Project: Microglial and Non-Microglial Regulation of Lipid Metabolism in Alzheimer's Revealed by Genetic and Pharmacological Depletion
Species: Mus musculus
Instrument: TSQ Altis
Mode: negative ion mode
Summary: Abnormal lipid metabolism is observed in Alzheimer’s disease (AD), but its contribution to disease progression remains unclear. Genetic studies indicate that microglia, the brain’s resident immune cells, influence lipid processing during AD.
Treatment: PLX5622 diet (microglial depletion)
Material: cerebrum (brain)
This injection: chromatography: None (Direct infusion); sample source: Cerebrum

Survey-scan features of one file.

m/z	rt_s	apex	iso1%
533.5	53	4.2e4	-
645.5	53	3.6e4	-
943.9	53	2.9e4	-
583.3	53	2.8e4	-
735.9	53	2.6e4	-
560.4	54	8.3e4	-
561.4	54	6.9e4	-
817.5	54	3.7e4	-
992.9	54	2.9e4	-
649.5	54	2.8e4	-
962.3	54	2.6e4	-
905.9	56	5.8e4	-
935.1	56	3.1e4	-
965.1	56	2.6e4	-
869.7	56	2.3e4	-
915.8	57	4.7e4	-
697.5	57	4.1e4	-
790.6	58	8.7e5	-
